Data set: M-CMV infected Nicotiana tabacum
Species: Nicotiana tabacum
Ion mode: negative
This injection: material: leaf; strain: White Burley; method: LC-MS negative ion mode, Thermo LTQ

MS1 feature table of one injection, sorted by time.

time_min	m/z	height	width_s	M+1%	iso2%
5.44	704.0	1.1e3	4	-	-
5.45	754.4	4.8e3	17	-	-
5.45	596.6	3.3e3	2	-	-
5.45	455.5	2.8e3	4	47	-
5.45	520.6	2.4e3	5	-	-
5.45	821.6	2.1e3	15	73	-
5.45	781.0	1.8e3	4	-	-
5.45	429.3	1.7e3	12	-	-
5.45	735.7	1.6e3	5	-	-
5.45	919.8	1.4e3	3	-	-
5.45	855.4	1.1e3	3	-	-
5.45	949.6	7.7e2	3	-	-
5.46	144.3	2.4e3	5	-	-
5.46	811.8	2.2e3	8	-	-
5.46	741.6	2.1e3	4	-	-
5.46	380.5	1.8e3	3	-	-
5.46	633.7	1.7e3	5	-	-
5.46	649.6	1.7e3	4	-	-
5.46	967.5	1.4e3	7	-	-
5.46	312.4	1.1e3	5	-	-
5.46	262.4	4.9e3	3	-	-
5.46	369.4	3.7e3	3	-	-
5.46	956.4	3.5e3	8	-	-
5.46	848.9	2.4e3	8	-	-
5.46	668.6	2.0e3	5	-	-
5.46	979.6	1.5e3	5	-	-
5.46	296.5	1.3e3	3	-	-
5.46	744.6	1.0e3	7	-	-
5.46	946.7	9.2e2	3	-	-
5.47	708.8	4.1e3	7	-	-
5.47	707.6	4.0e3	5	-	-
5.47	823.7	3.8e3	4	-	-
5.47	343.5	3.5e3	7	-	-
5.47	712.7	3.1e3	3	-	-
5.47	662.8	2.7e3	16	-	-
5.47	920.6	2.2e3	4	-	-
5.47	862.6	2.0e3	4	-	-
5.47	995.2	1.9e3	7	-	-
5.47	439.6	1.9e3	5	-	-
5.47	972.7	1.7e3	4	-	-
5.47	814.8	1.6e3	4	-	-
5.47	136.0	1.5e3	4	-	-
5.47	354.4	1.5e3	2	-	-
5.48	783.8	3.6e3	4	71	-
5.48	782.8	2.9e3	6	-	-
5.48	457.5	2.4e3	7	-	-
5.48	820.7	2.3e3	7	-	-
5.48	845.7	2.2e3	7	-	-
5.48	733.8	2.2e3	4	-	-
5.48	114.1	2.1e3	48	-	-
5.48	738.7	2.1e3	5	-	-
5.48	798.8	1.6e3	7	-	-
5.48	828.6	1.4e3	4	-	-
5.48	715.9	1.4e3	4	-	-
5.48	411.7	1.1e3	3	-	-
5.48	640.7	1.1e3	3	-	-
5.48	642.6	9.3e2	3	-	-
5.48	879.5	9.0e2	4	-	-
5.48	613.4	3.1e3	2	-	-
5.48	420.5	1.8e3	7	-	-
5.48	391.4	1.6e3	9	-	-
5.48	170.2	1.6e3	10	-	-
5.48	607.6	9.1e2	6	-	-
5.49	556.6	3.8e3	3	47	-
5.49	644.7	3.7e3	7	-	-
5.49	406.7	3.7e3	5	-	-
5.49	969.4	2.3e3	5	-	-
5.49	424.5	2.2e3	5	-	-
5.49	226.3	1.8e3	8	-	-
5.49	370.5	1.7e3	4	-	-
5.49	996.3	1.6e3	7	-	-
5.49	687.1	1.5e3	3	-	-
5.49	929.7	1.1e3	3	-	-
5.49	867.7	9.2e2	2	-	-
5.50	248.4	4.4e3	1	-	-
5.50	368.5	3.5e3	5	-	-
5.50	372.8	2.9e3	5	-	-
5.50	889.6	2.6e3	5	46	-
5.50	848.2	2.6e3	3	-	-
5.50	664.6	2.3e3	6	-	-
5.50	513.4	2.3e3	10	-	-
5.50	355.4	2.2e3	3	-	-
5.50	393.3	2.1e3	4	-	-
5.50	552.7	2.1e3	3	-	-
5.50	336.5	1.7e3	4	-	-
5.50	768.8	1.6e3	9	-	-
5.50	623.6	1.2e3	5	-	-
5.51	471.5	4.3e3	4	44	-
5.51	773.3	3.8e3	4	-	-
5.51	971.4	1.8e3	5	-	-
5.51	264.4	1.7e3	5	-	-
5.51	443.4	1.6e3	7	-	-
5.51	599.5	1.4e3	4	-	-
5.51	598.5	1.2e3	6	-	-
5.51	132.1	9.5e2	4	-	-
5.52	371.4	3.9e3	5	-	-
5.52	721.6	3.7e3	12	-	-
5.52	467.4	2.3e3	3	-	-
5.52	252.5	1.6e3	3	-	-
5.52	679.4	1.4e3	4	-	-
5.52	188.1	1.2e3	5	-	-
5.52	974.6	1.2e3	4	-	-
5.52	769.8	4.6e3	3	-	-
5.52	911.2	3.2e3	5	-	-
5.52	657.5	1.8e3	4	-	-
5.52	887.4	1.7e3	7	-	-
5.52	844.6	1.7e3	3	-	-
5.52	715.7	1.7e3	11	-	-
5.52	970.6	1.4e3	4	-	-
5.53	462.4	4.0e3	1	-	-
5.53	998.4	3.8e3	2	-	-
5.53	767.7	2.9e3	10	-	-
5.53	732.8	2.8e3	19	-	-
5.53	477.6	2.4e3	6	-	-
5.53	731.0	2.3e3	4	-	-
5.53	335.5	1.6e3	9	-	-
5.53	932.8	1.1e3	5	-	-
5.53	377.4	9.7e2	5	-	-
5.54	460.7	3.8e3	7	-	-
5.54	797.7	3.1e3	4	-	-
5.54	618.7	2.8e3	3	53	-
5.54	497.5	2.7e3	6	-	-
5.54	393.5	2.1e3	3	-	-
5.54	465.5	2.0e3	16	-	-
5.54	152.1	1.8e3	19	-	-
5.54	799.7	1.8e3	7	-	-
5.54	392.6	1.6e3	4	-	-
5.54	979.2	1.3e3	2	-	-
5.54	539.6	1.2e3	3	-	-
5.54	865.2	1.2e3	5	-	-
5.54	725.5	4.8e3	2	52	-
5.54	537.5	4.8e3	3	-	-
5.54	523.5	3.3e3	5	-	-
5.54	734.8	3.3e3	3	29	-
5.54	361.5	2.1e3	13	-	-
5.54	826.6	2.0e3	6	-	-
5.54	771.7	1.9e3	8	-	-
5.54	385.4	1.8e3	8	-	-
5.54	622.9	1.6e3	10	-	-
5.54	416.3	1.1e3	3	-	-
5.54	693.3	1.1e3	6	-	-
5.54	972.9	1.1e3	4	-	-
5.55	587.4	4.8e3	2	-	-
5.55	818.7	3.8e3	2	68	-
5.55	816.1	3.8e3	5	-	-
5.55	597.6	3.0e3	4	-	-
5.55	803.6	2.9e3	4	-	-
5.55	871.6	2.2e3	2	-	-
5.56	917.6	4.8e3	4	-	-
5.56	700.9	4.1e3	1	-	-
5.56	772.9	3.8e3	3	-	-
5.56	435.5	3.7e3	3	-	-
5.56	557.2	3.0e3	3	-	-
5.56	722.6	2.8e3	7	-	-
5.56	577.9	2.0e3	3	-	-
5.56	278.5	1.8e3	5	-	-
5.56	921.7	1.5e3	8	-	-
5.56	174.1	1.3e3	5	-	-
5.56	843.8	4.8e3	7	-	-
5.56	877.7	3.8e3	6	-	-
5.56	687.7	3.4e3	6	-	-
5.56	795.0	3.1e3	3	-	-
5.56	863.7	2.3e3	8	-	-
5.56	415.0	2.1e3	5	-	-
5.56	905.7	1.9e3	14	-	-
5.56	900.8	1.5e3	3	-	-
5.56	521.6	1.4e3	5	-	-
5.56	814.8	1.4e3	4	-	-
5.56	968.9	1.2e3	3	-	-
5.57	861.5	4.3e3	12	-	-
5.57	424.6	2.3e3	2	-	-
5.57	354.7	2.1e3	4	-	-
5.57	787.6	1.7e3	2	-	-
5.57	90.1	1.6e3	7	-	-
5.57	168.2	1.6e3	20	-	-
5.57	162.2	1.3e3	5	-	-
5.57	85.0	1.2e3	23	-	-
5.57	945.7	1.0e3	6	-	-
5.58	858.7	4.7e3	7	-	-
5.58	423.5	4.5e3	7	-	-
5.58	872.7	4.4e3	4	-	-
5.58	714.7	4.1e3	9	-	-
5.58	885.3	3.9e3	4	-	-
5.58	425.5	2.9e3	4	-	-
5.58	827.6	1.9e3	5	-	-
5.58	781.1	1.8e3	5	-	-
5.58	782.0	1.7e3	5	-	-
5.58	657.1	1.5e3	3	-	-
5.58	902.6	1.0e3	2	-	-
5.58	966.9	8.5e2	3	-	-
5.58	195.2	7.0e2	3	-	-
5.59	669.7	4.7e3	3	-	-
5.59	476.6	4.5e3	4	-	-
5.59	395.4	3.4e3	6	-	-
5.59	712.9	2.8e3	3	-	-
5.59	352.7	2.8e3	3	-	-
5.59	703.4	2.0e3	7	-	-
5.59	753.6	4.1e3	7	-	-
5.59	757.5	3.1e3	3	-	-
5.59	420.7	2.2e3	6	-	-
